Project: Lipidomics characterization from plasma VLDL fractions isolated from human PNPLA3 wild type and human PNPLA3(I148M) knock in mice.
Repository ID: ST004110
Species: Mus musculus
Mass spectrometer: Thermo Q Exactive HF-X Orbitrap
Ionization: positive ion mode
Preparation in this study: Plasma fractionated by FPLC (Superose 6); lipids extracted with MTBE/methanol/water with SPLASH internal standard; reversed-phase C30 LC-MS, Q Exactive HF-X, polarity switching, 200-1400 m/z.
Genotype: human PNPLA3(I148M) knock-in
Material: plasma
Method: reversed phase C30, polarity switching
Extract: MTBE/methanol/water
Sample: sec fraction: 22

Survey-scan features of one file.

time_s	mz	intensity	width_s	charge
1523	342.1879	2.5e5	6	-
1523	396.1987	2.5e5	7	-
1523	363.2136	2.4e5	12	-
1523	247.1917	2.3e5	10	-
1523	469.2517	2.1e5	5	-
1523	272.1352	2.0e5	5	-
1523	382.2193	1.6e5	5	-
1524	351.2137	5.4e5	9	-
1524	367.2452	5.2e5	11	-
1524	222.1351	5.1e5	12	-
1524	409.2308	4.8e5	7	-
1524	247.1554	4.3e5	8	-
1524	291.1560	4.3e5	11	-
1524	351.2501	4.2e5	15	-
1524	228.1456	4.2e5	19	-
1524	352.2087	4.1e5	9	-
1524	305.1719	4.0e5	12	-
1524	213.2073	3.5e5	11	-
1524	354.1879	3.3e5	7	-
1524	349.2092	3.3e5	8	-
1524	333.2031	3.3e5	11	-
1524	403.3180	3.2e5	11	-
1524	263.1614	3.2e5	8	-
1524	349.1981	3.1e5	11	-
1524	309.2396	3.1e5	18	-
1524	381.2360	3.1e5	8	-
1524	322.1982	3.0e5	5	-
1524	377.2043	3.0e5	8	-
1524	421.2305	2.9e5	9	-
1524	325.2344	2.9e5	19	-
1524	303.2541	2.6e5	11	-
1524	384.1989	2.5e5	5	-
1524	296.2078	2.5e5	15	-
1524	350.1934	2.4e5	8	-
1524	366.1883	2.2e5	6	-
1524	303.1928	2.2e5	11	-
1524	417.3336	2.2e5	8	-
1524	280.2130	2.1e5	16	-
1524	317.2446	2.0e5	9	-
1524	228.1900	1.9e5	21	-
1524	294.2036	1.9e5	4	-
1524	245.1071	1.8e5	24	-
1525	319.2239	5.7e5	15	-
1525	211.0927	5.5e5	15	-
1525	269.2335	5.1e5	9	-
1525	279.1926	5.0e5	12	-
1525	293.2083	5.0e5	22	-
1525	368.2036	4.3e5	8	-
1525	289.1160	3.8e5	16	-
1525	291.1927	3.7e5	13	-
1525	307.2239	3.7e5	16	-
1525	264.1816	3.3e5	17	-
1525	250.1295	3.2e5	12	-
1525	335.1820	3.1e5	9	-
1525	234.1348	2.8e5	17	-
1525	273.0856	2.8e5	9	-
1525	387.3229	2.7e5	12	-
1525	265.1323	2.4e5	8	-
1525	205.1085	2.2e5	11	-
1525	355.2453	2.2e5	18	-
1525	238.1297	2.2e5	12	-
1525	317.2083	2.0e5	14	-
1525	307.2490	1.8e5	9	-
1525	283.0802	1.8e5	5	-
1526	347.2302	5.3e5	8	-
1526	347.2553	4.3e5	16	-
1526	242.1723	3.8e5	10	-
1526	230.1864	3.4e5	12	-
1526	201.1712	3.4e5	21	-
1526	412.3182	3.3e5	11	-
1526	291.2178	3.1e5	18	-
1526	251.1613	3.0e5	15	-
1526	233.1760	2.9e5	12	-
1526	257.1971	2.8e5	11	-
1526	281.2083	2.6e5	11	-
1526	363.2502	2.5e5	13	-
1526	247.1041	2.4e5	12	-
1526	285.2034	2.0e5	29	-
1526	367.2204	2.0e5	8	-
1526	251.1980	1.9e5	9	-
1526	264.2182	1.8e5	6	-
1526	317.1831	1.7e5	13	-
1526	269.0646	1.7e5	13	-
1527	235.1918	5.6e5	18	-
1527	398.3026	5.3e5	10	-
1527	301.2234	4.2e5	11	-
1527	305.2448	2.5e5	14	-
1527	333.2146	1.9e5	9	-
1527	251.1253	1.5e5	15	-
1528	242.1976	4.8e5	9	-
1528	305.2083	3.7e5	16	-
1528	240.1823	3.0e5	23	-
1528	327.2138	2.6e5	27	-
1528	299.2078	2.5e5	11	-
1528	216.1456	2.5e5	30	-
1528	220.1557	2.2e5	12	-
1529	254.1975	2.2e5	21	-
1529	321.1781	2.0e5	13	-
1529	268.2132	2.0e5	9	-
1529	435.2211	1.4e5	11	-
1529	379.2450	1.3e5	9	-
1530	349.2710	3.0e5	16	-
1530	273.1922	2.9e5	21	-
1530	243.0194	1.9e5	22	-
1530	266.2420	1.6e5	14	-
1530	248.1351	1.4e5	17	-
1530	311.2552	1.4e5	5	-
1530	311.2187	4.3e5	23	-
1530	314.1527	4.2e5	12	-
1530	401.3023	2.2e5	17	-
1530	363.1541	1.7e5	13	-
1530	365.2660	1.6e5	13	-
1530	275.1865	1.5e5	16	-
1530	337.2708	1.4e5	5	-
1530	248.1868	1.3e5	8	-
1530	268.2213	1.3e5	12	-
1531	292.1515	4.6e5	11	-
1531	349.1729	1.4e5	13	-
1531	305.2336	1.3e5	7	-
1531	387.2866	1.3e5	11	-
1531	371.2153	1.2e5	12	-
1532	275.1614	3.5e5	30	-
1532	259.1875	2.9e5	14	-
1532	316.1508	2.4e5	13	-
1532	360.1580	2.1e5	12	-
1532	259.1765	1.5e5	18	-
1533	288.1786	3.2e5	23	-
1533	230.1614	2.3e5	17	-
1533	383.2515	1.7e5	11	-
1533	287.2077	1.2e5	11	-
1534	351.1888	1.6e5	14	-
1534	228.1650	1.3e5	22	-
1534	208.1446	1.2e5	16	-
1535	242.0348	4.8e5	6	-
1535	256.0867	2.5e5	7	-
1535	201.0083	2.5e5	8	-
1536	224.0117	2.0e5	5	-
1536	319.1726	1.4e5	17	-
1536	333.2759	1.3e5	23	-
1537	225.1815	5.0e5	14	-
1537	225.1879	2.0e5	11	-
1537	314.1932	1.9e5	15	-
1537	225.2328	1.7e5	10	-
1537	260.1833	1.6e5	17	-
1537	201.1598	1.3e5	18	-
1538	225.1580	4.2e5	13	-
1538	359.2149	1.7e5	15	-
1538	225.1543	1.1e5	14	-
1539	242.1613	3.4e5	40	-
1539	294.1672	2.4e5	22	-
1539	248.1617	1.5e5	19	-
1539	225.1111	1.4e5	8	-
1539	302.1932	2.5e5	18	-
1539	272.1836	1.4e5	17	-
1539	252.2265	1.4e5	19	-
1540	274.1657	1.5e5	15	-
1541	301.1981	1.7e5	19	-
1541	261.1669	1.3e5	11	-
1543	248.1506	3.0e5	20	-
1543	214.0500	1.4e5	27	-
1544	316.0017	2.2e5	25	-
1546	245.0544	4.3e5	26	-
1546	228.0735	1.8e5	25	-
1547	351.1285	2.6e5	23	-
1547	294.1110	2.1e5	23	-
1547	220.0697	1.4e5	18	-
1549	227.0905	3.8e5	20	-
1549	218.0715	2.8e5	19	-
1549	296.9707	2.6e5	25	-
1549	248.1058	2.6e5	19	-
1549	323.9316	1.8e5	29	-
1549	399.2444	1.5e5	15	-
1549	220.9347	1.3e5	36	-
1550	212.1139	1.2e5	22	-
1552	247.0498	2.0e5	25	-
1553	226.0499	1.4e5	35	-
1562	223.0701	5.6e5	46	-
1564	225.0656	2.5e5	43	-
1601	417.1756	1.4e5	65	-
